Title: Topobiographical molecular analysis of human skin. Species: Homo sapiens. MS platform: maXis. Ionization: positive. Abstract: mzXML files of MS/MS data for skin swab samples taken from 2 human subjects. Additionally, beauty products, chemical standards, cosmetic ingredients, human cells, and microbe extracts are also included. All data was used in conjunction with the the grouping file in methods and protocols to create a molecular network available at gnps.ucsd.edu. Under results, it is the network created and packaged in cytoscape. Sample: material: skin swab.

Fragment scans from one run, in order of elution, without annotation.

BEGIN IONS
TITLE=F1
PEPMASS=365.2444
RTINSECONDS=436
105.030 56
109.101 56
110.073 76
118.047 71
132.989 56
151.094 65
193.121 71
227.990 71
243.097 100
265.149 68
276.185 74
304.879 74
305.039 65
324.268 71
325.013 59
351.064 74
363.124 62
363.247 56
END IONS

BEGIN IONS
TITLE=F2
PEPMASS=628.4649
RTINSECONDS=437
107.999 5
111.114 6
117.087 6
133.084 20
140.154 6
176.939 6
177.109 20
197.224 6
210.109 6
219.129 9
223.153 6
236.021 6
241.254 8
253.170 6
265.160 6
285.274 24
309.184 12
311.187 10
329.305 10
334.199 6
337.104 6
347.241 6
353.220 9
401.177 6
415.251 7
420.336 6
430.242 6
434.737 7
435.387 6
479.399 7
523.410 8
569.320 6
574.426 6
611.470 100
612.475 29
613.476 9
END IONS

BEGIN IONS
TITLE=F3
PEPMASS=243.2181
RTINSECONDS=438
101.073 17
103.074 90
110.102 18
111.083 27
113.091 19
117.066 18
117.090 100
121.063 37
121.099 34
124.122 22
125.094 17
128.103 17
129.066 20
135.100 23
135.116 30
145.119 31
150.137 41
153.091 19
159.136 21
160.139 21
163.145 35
167.140 18
173.094 23
173.153 35
174.157 34
175.111 22
189.108 20
201.186 35
205.169 17
205.199 20
206.196 17
215.194 18
223.199 25
225.217 18
241.086 19
241.156 66
END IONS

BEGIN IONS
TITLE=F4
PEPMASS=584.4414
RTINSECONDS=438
105.030 4
123.112 5
133.083 9
135.095 5
156.982 4
173.123 4
177.110 23
197.224 5
221.136 8
233.068 5
265.161 8
269.257 5
281.182 9
282.314 5
283.181 5
285.274 10
286.279 12
295.196 5
295.237 5
309.190 5
317.198 7
329.305 13
340.201 6
358.191 8
371.225 12
384.190 6
386.391 5
479.397 7
484.368 5
542.401 5
567.444 100
568.448 35
569.451 7
570.462 5
581.360 6
582.364 10
END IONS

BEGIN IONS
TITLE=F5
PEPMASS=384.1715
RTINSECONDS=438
104.053 8
113.102 6
131.002 6
137.025 8
144.995 6
177.058 6
179.072 6
205.074 5
225.213 8
229.081 8
231.075 8
233.078 6
234.084 14
246.085 6
251.089 11
252.085 11
272.066 100
273.067 7
274.079 8
274.110 6
291.087 6
300.158 8
301.143 6
304.185 6
317.165 6
319.160 4
320.176 6
335.174 8
335.207 6
337.168 5
341.060 6
350.171 6
351.399 6
353.183 6
357.158 6
375.179 8
END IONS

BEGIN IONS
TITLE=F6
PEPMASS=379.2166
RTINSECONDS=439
105.032 2
177.067 3
203.071 7
204.079 14
232.074 27
233.077 5
250.085 100
251.088 13
END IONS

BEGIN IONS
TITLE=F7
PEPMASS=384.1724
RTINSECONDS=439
125.994 5
132.994 7
143.015 5
151.146 4
177.085 4
192.029 5
204.072 7
205.073 4
232.072 5
233.073 5
234.084 6
235.069 6
250.076 5
251.089 18
251.140 6
252.089 9
259.075 4
271.238 4
271.952 4
272.068 100
273.070 13
274.068 4
284.111 5
290.076 7
295.168 6
299.146 5
302.136 5
319.157 8
336.180 6
341.190 4
353.181 5
354.181 5
355.184 8
362.176 5
377.265 5
381.288 5
END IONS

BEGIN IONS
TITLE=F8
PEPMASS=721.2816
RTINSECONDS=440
105.032 62
106.035 23
133.083 16
163.074 72
177.088 100
178.092 24
204.079 41
221.147 18
232.075 70
233.078 31
250.084 87
250.114 24
251.082 19
255.151 22
263.072 13
282.211 14
317.198 20
343.147 21
344.152 17
349.706 13
358.253 18
365.137 90
367.279 31
377.198 22
378.197 30
379.279 52
380.282 16
384.196 23
420.242 14
475.317 13
578.302 21
579.308 24
717.360 19
718.365 38
719.374 16
719.555 15
END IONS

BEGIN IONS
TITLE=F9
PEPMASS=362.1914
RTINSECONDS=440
101.037 3
103.051 3
105.032 43
106.036 5
116.051 7
135.044 2
151.046 3
151.095 3
163.073 100
164.076 14
176.061 14
177.067 16
178.071 4
179.079 5
195.083 4
202.064 4
203.072 33
204.078 28
205.079 6
206.092 2
220.072 2
232.074 55
233.077 17
243.093 4
250.084 79
251.086 15
255.262 2
268.095 6
271.262 3
291.116 3
303.184 3
303.236 4
319.196 2
327.288 5
339.245 3
347.323 3
END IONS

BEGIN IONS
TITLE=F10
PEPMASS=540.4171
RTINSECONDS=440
117.084 6
125.132 7
129.093 6
133.083 8
137.095 5
155.194 5
161.132 6
175.109 7
177.110 20
181.082 8
197.222 9
221.137 12
227.097 5
236.887 7
237.925 6
244.232 5
264.098 6
285.276 17
286.278 6
299.220 6
324.258 6
327.204 15
328.204 13
329.305 5
338.224 6
357.234 10
365.136 8
377.188 6
435.371 6
437.295 7
479.389 9
495.094 6
523.423 100
524.425 20
537.347 7
538.401 8
END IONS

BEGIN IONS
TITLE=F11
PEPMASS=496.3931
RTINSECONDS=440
105.032 2
107.084 2
113.138 3
117.095 3
133.085 11
134.085 5
140.116 2
153.064 2
155.179 2
160.127 2
163.150 2
173.120 2
177.112 17
181.124 2
207.206 2
221.134 7
239.145 6
241.251 4
265.161 2
274.193 3
283.173 20
284.175 6
285.277 13
286.281 4
329.304 7
330.301 3
347.307 2
392.356 2
408.161 2
424.402 2
451.354 3
479.393 100
479.522 2
480.396 24
480.468 2
481.399 4
END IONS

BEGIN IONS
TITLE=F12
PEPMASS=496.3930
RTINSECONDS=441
97.097 3
103.091 3
107.078 3
117.090 3
123.119 3
133.085 21
141.085 3
153.162 3
161.119 3
177.112 21
197.226 5
203.171 3
207.052 3
212.045 3
221.140 5
239.148 3
241.250 5
267.089 3
283.173 24
284.177 4
285.274 22
286.273 3
287.283 5
319.681 3
329.303 9
330.296 4
337.098 5
369.298 4
435.354 4
449.259 3
458.252 4
479.279 3
479.393 100
480.396 36
481.335 3
481.397 9
END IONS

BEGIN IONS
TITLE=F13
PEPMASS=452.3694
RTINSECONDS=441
105.069 3
113.138 4
133.082 20
134.087 4
141.111 3
141.170 3
151.090 3
159.119 3
166.134 4
177.111 15
178.116 3
197.226 6
239.148 32
240.155 4
241.247 3
242.247 5
259.207 3
275.066 3
285.279 6
300.290 4
329.305 9
337.059 4
347.101 4
347.318 3
369.297 23
370.299 9
371.303 10
381.324 3
391.264 3
391.337 4
394.808 3
395.364 4
435.366 100
436.369 35
437.373 7
450.258 4
END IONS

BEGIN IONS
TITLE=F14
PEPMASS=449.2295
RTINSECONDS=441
97.062 5
112.083 5
115.075 5
117.086 4
133.084 15
141.163 5
171.140 5
177.111 9
191.058 4
197.224 4
221.133 9
239.147 23
253.167 4
255.237 4
285.271 5
301.090 4
329.296 7
337.103 4
347.319 4
348.321 7
352.280 5
361.213 4
364.262 4
369.296 85
370.301 27
371.298 5
384.896 4
392.338 3
411.320 5
416.347 5
432.389 4
435.366 100
436.367 10
447.068 4
447.294 4
END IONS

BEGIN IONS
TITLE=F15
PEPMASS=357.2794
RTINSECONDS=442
97.058 7
103.051 6
105.033 49
107.086 12
109.102 20
111.079 13
116.052 14
121.099 16
125.090 6
125.131 6
135.116 20
137.131 10
142.010 6
149.131 14
151.147 12
152.015 6
154.946 5
163.074 100
163.146 8
165.163 9
166.168 5
219.129 6
221.976 9
239.984 6
247.239 36
248.243 21
249.191 5
265.250 77
266.253 6
268.276 6
291.047 8
293.043 6
319.137 5
321.311 5
339.288 41
340.294 20
END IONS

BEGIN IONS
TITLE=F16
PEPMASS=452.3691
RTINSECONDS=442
107.068 2
117.089 2
127.146 2
133.085 20
138.140 3
141.117 2
143.088 3
145.102 2
177.111 19
195.099 2
197.223 2
221.134 4
226.214 2
239.147 20
240.149 7
243.239 3
264.108 3
273.034 4
283.251 2
285.278 13
300.286 2
329.304 4
336.256 3
347.314 4
360.220 3
369.295 19
370.299 8
371.296 3
411.066 2
413.060 2
433.217 4
435.367 100
436.369 20
437.374 6
438.373 3
444.277 2
END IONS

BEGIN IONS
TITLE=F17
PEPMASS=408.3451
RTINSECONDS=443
113.129 3
117.088 3
122.067 2
133.084 9
140.001 3
141.162 3
151.095 2
167.015 3
178.119 3
183.066 3
189.158 3
192.035 2
193.080 3
195.121 26
197.128 3
197.222 4
235.201 2
241.160 2
251.046 6
257.252 4
269.231 3
275.304 3
285.274 7
286.279 4
312.136 3
319.195 2
356.202 3
357.095 3
359.255 3
363.315 3
365.137 4
373.310 2
391.341 100
392.346 24
393.350 5
408.346 3
END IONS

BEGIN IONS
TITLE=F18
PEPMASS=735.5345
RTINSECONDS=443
97.062 6
179.067 7
230.124 8
236.960 7
247.061 7
261.247 6
308.225 6
319.165 6
328.017 8
335.229 6
337.096 4
357.091 7
365.120 6
375.287 6
376.282 6
377.273 6
379.281 100
380.144 7
380.285 28
381.283 11
382.101 6
414.247 6
421.251 6
448.171 6
488.911 6
490.178 6
559.839 7
711.216 8
719.682 6
732.526 6
733.463 5
END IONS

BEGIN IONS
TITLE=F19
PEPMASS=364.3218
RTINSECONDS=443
97.068 7
107.031 6
115.055 6
125.134 7
131.082 6
133.053 6
133.084 48
134.088 8
141.162 8
143.083 6
151.094 100
151.129 8
152.099 10
164.076 6
168.976 8
189.979 8
197.221 11
198.233 6
227.091 6
241.255 6
242.257 5
244.095 6
250.092 6
266.187 6
271.071 6
280.158 6
284.132 8
284.195 6
286.284 6
305.172 7
325.268 5
327.283 6
334.320 7
342.188 6
347.314 68
348.314 23
END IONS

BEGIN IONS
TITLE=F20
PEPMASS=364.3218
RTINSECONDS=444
107.070 6
108.074 12
116.052 16
125.129 7
133.084 27
151.095 91
152.098 9
153.102 6
165.078 9
197.228 6
198.227 5
204.076 5
206.191 5
213.021 6
229.078 5
243.101 12
250.086 6
285.280 11
291.138 6
303.225 4
303.285 6
308.794 6
325.280 7
337.190 10
343.023 6
346.897 6
347.312 100
348.319 14
361.993 5
END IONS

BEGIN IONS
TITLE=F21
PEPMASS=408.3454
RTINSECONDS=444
109.062 8
113.133 7
117.066 7
125.132 8
127.146 6
133.086 27
134.087 8
151.097 7
152.062 6
177.110 21
195.122 44
196.124 18
197.229 7
197.989 7
237.076 7
241.153 7
241.255 6
242.172 8
251.045 20
252.041 6
253.044 7
285.279 13
347.119 15
365.139 11
366.150 8
368.199 7
383.135 6
384.806 6
388.230 7
391.340 100
392.344 41
393.350 8
406.303 7
END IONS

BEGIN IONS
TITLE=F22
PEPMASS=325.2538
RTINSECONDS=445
128.060 33
133.099 38
147.043 37
149.114 35
163.106 42
163.149 37
207.217 42
232.237 47
263.010 35
265.253 37
267.154 38
267.265 38
273.275 32
285.276 100
286.271 52
303.281 73
307.171 37
311.290 68
323.048 32
END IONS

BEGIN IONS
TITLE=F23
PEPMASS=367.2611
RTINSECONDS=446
106.035 2
140.998 2
217.036 3
219.029 2
230.211 2
244.101 3
325.167 3
365.134 100
END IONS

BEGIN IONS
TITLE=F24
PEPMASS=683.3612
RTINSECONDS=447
105.036 16
105.069 27
109.099 15
147.044 15
161.008 17
173.055 15
173.078 19
174.079 14
191.184 19
217.105 27
217.141 14
218.115 17
248.980 15
255.224 25
261.134 16
295.124 17
329.231 19
337.102 100
338.106 62
339.114 33
359.198 14
365.131 93
366.134 99
367.134 37
379.268 16
381.059 14
383.317 17
390.725 15
401.233 17
435.216 19
457.367 15
535.409 14
578.397 15
641.039 15
645.417 19
681.417 22
END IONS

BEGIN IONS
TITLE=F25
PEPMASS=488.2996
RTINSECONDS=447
111.043 3
113.059 4
125.096 4
133.085 10
141.114 4
155.075 5
168.077 4
173.078 5
176.126 3
187.149 5
195.121 6
217.105 8
219.212 4
230.930 3
235.112 4
237.223 7
240.240 3
258.231 3
281.250 7
282.255 3
330.311 5
343.289 5
391.341 100
392.345 24
393.350 5
394.298 5
407.325 4
408.368 13
409.246 4
411.215 4
420.043 5
427.216 4
451.358 4
453.319 16
454.326 3
469.324 4
END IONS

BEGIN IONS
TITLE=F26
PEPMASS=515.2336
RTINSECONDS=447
89.002 17
105.031 42
115.017 16
119.082 19
141.163 16
142.938 43
142.959 19
143.012 100
157.082 17
161.025 28
172.054 21
172.117 38
173.081 17
177.085 19
177.109 20
191.170 16
193.119 20
210.187 16
227.184 17
239.242 19
247.180 21
249.146 21
261.131 21
269.228 19
329.212 74
347.252 23
348.228 16
365.176 18
371.256 17
373.268 17
409.201 17
412.308 17
424.721 16
428.277 23
457.312 21
513.362 31
END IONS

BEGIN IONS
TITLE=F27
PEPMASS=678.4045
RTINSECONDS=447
101.059 5
105.071 7
106.032 5
111.043 5
155.069 10
171.028 6
173.077 8
195.983 6
217.105 18
247.123 5
255.230 27
256.233 13
326.272 7
327.067 6
337.101 65
337.230 5
338.106 14
339.091 6
365.135 100
365.205 5
366.138 43
367.155 6
367.274 11
389.179 12
397.195 12
411.312 5
427.302 14
433.201 13
435.221 7
445.309 8
471.323 7
515.263 7
533.370 9
605.469 7
605.851 5
662.419 7
END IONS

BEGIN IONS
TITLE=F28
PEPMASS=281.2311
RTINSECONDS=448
95.083 13
97.064 11
97.099 16
105.068 10
107.087 9
109.099 45
110.105 8
111.114 20
115.077 9
119.084 16
121.099 17
123.114 14
133.100 10
135.117 17
137.094 11
137.130 10
147.116 28
149.131 16
151.111 19
153.121 9
163.146 9
165.124 23
167.141 14
175.147 15
179.142 14
179.179 14
189.162 14
193.159 17
207.170 11
217.193 9
219.209 12
221.222 24
245.223 100
246.228 17
263.237 70
264.239 11
END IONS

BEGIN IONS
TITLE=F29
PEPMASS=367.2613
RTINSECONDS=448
93.072 2
152.013 3
202.084 2
203.183 2
243.098 5
355.208 2
365.134 100
365.200 4
END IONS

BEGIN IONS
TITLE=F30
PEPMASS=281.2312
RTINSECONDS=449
95.088 17
105.068 17
107.082 22
109.099 43
111.115 23
119.082 20
121.099 44
123.114 27
125.093 15
125.130 15
133.100 20
137.094 15
137.126 16
143.104 17
147.112 14
149.130 19
151.109 21
161.129 27
163.148 15
165.123 19
167.139 15
175.145 24
179.141 17
179.173 29
181.157 17
189.163 15
190.164 19
193.155 20
194.160 13
207.170 17
219.213 18
221.223 19
245.224 93
246.226 24
263.235 100
264.238 21
END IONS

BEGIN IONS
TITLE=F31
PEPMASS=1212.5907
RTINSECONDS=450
111.045 28
123.081 22
129.052 29
142.074 26
177.088 48
178.099 31
181.097 31
189.046 22
201.111 100
228.110 29
241.119 28
253.081 26
255.156 20
273.166 53
285.205 29
328.222 26
350.170 27
377.191 63
383.200 33
398.212 29
402.219 51
442.238 23
455.341 23
473.269 28
480.768 23
525.892 22
604.305 22
623.293 22
711.373 27
721.458 23
745.346 20
823.252 27
842.419 21
895.470 28
1096.015 23
1123.578 23
END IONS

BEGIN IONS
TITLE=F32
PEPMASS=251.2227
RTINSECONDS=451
95.086 7
97.065 9
108.084 8
111.114 17
112.118 7
115.115 9
121.098 13
123.114 14
127.112 9
128.067 7
131.093 9
135.116 13
136.966 9
137.129 14
139.109 8
149.132 27
153.066 8
153.126 14
163.081 8
163.147 16
166.165 7
169.120 7
177.163 12
190.980 7
191.182 9
195.124 7
195.168 7
203.062 8
207.217 7
212.099 7
213.158 7
232.076 9
233.034 11
233.224 100
234.225 15
249.146 10
END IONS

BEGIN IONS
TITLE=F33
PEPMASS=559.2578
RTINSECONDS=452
98.967 14
107.008 15
131.008 16
142.938 100
144.946 14
151.035 18
161.094 15
161.124 16
177.044 16
195.059 30
209.113 17
217.115 15
227.129 15
239.091 14
243.169 16
255.237 17
265.091 28
265.143 23
283.150 27
302.160 25
313.272 28
329.184 14
347.250 30
353.252 15
357.109 14
387.313 19
411.300 23
439.341 21
440.763 15
451.327 14
455.334 42
456.347 25
480.332 17
524.106 14
525.427 14
541.397 19
END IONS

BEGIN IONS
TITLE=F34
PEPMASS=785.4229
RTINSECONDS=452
149.095 40
189.122 44
195.107 37
197.076 73
199.152 40
202.157 42
223.881 38
245.065 46
255.968 46
267.121 48
287.078 54
289.234 37
313.272 56
337.103 62
365.131 79
377.315 37
394.294 37
423.325 44
439.316 37
441.225 58
442.121 37
445.362 37
457.235 38
469.299 37
473.198 100
492.266 37
515.354 38
605.493 37
620.323 40
628.381 37
637.906 37
680.301 37
718.289 37
742.922 48
745.298 40
783.481 56
END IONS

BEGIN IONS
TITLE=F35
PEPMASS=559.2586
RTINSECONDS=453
123.038 31
129.091 31
131.013 41
133.097 37
141.118 27
142.938 100
144.932 60
151.034 29
159.102 29
212.987 29
221.072 47
233.077 30
239.082 31
254.183 34
257.264 31
272.021 30
337.102 47
347.251 56
353.995 30
367.288 34
392.283 44
435.307 31
439.342 47
440.340 53
455.322 47
456.326 29
479.325 67
480.337 53
497.317 29
525.382 30
529.715 31
541.404 44
543.390 30
556.386 69
557.388 41
557.522 29
END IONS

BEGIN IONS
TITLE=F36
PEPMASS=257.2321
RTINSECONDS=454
79.001 29
81.099 28
95.084 27
96.085 28
97.066 52
97.100 52
101.058 78
103.073 85
105.032 32
109.100 57
111.114 29
113.059 44
115.077 29
117.089 28
121.107 30
123.114 49
124.124 34
129.088 43
131.107 30
137.131 53
139.110 68
148.974 28
149.097 28
149.129 32
153.121 48
163.072 100
164.152 30
167.139 53
179.173 29
187.166 44
201.180 40
216.152 33
219.207 71
225.148 33
233.208 30
237.220 46
END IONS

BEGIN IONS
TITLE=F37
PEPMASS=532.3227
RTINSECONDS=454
109.099 10
111.083 11
141.111 8
143.012 9
179.032 8
217.121 8
219.170 8
233.034 8
239.149 15
287.206 8
306.172 8
313.219 7
329.212 24
329.263 8
329.307 8
330.219 7
330.968 8
331.204 8
331.287 8
338.341 8
343.218 7
349.237 11
350.219 8
363.199 9
404.301 7
435.365 100
436.369 22
437.372 8
452.395 49
458.358 8
467.345 7
469.867 7
499.387 8
515.351 14
515.409 10
530.360 11
END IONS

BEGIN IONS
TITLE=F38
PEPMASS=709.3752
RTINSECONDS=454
156.074 8
213.172 7
260.245 7
282.253 7
294.810 8
295.196 7
305.244 7
337.103 21
338.102 11
339.241 8
342.773 8
344.985 7
349.282 7
365.133 100
366.140 39
375.190 7
377.219 7
385.239 9
411.243 7
429.182 7
438.312 9
447.379 8
488.330 5
507.078 7
580.546 7
END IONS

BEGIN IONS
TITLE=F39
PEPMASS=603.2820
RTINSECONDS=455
125.092 20
131.004 24
149.061 21
150.038 23
150.133 21
158.963 27
183.095 22
189.108 20
207.137 24
245.144 22
249.108 21
257.248 25
261.111 46
262.108 28
285.228 23
289.133 20
311.226 22
313.201 21
325.224 24
337.108 31
338.114 23
352.365 21
365.132 100
366.139 35
420.870 21
479.296 21
483.362 38
499.359 25
500.362 27
517.070 21
518.124 21
523.373 33
565.289 21
585.437 24
586.539 22
601.380 35
END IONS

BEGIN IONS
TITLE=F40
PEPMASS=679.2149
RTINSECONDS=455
141.112 6
142.112 4
147.113 3
169.122 3
219.014 3
237.103 4
255.160 4
282.197 3
336.996 3
337.061 3
337.103 57
337.235 4
337.262 4
338.104 23
339.121 4
347.237 3
365.134 100
365.829 3
366.135 31
367.132 6
432.297 4
457.353 6
527.114 3
544.087 4
638.443 4
659.425 3
661.479 3
663.442 2
676.939 3
677.398 3
END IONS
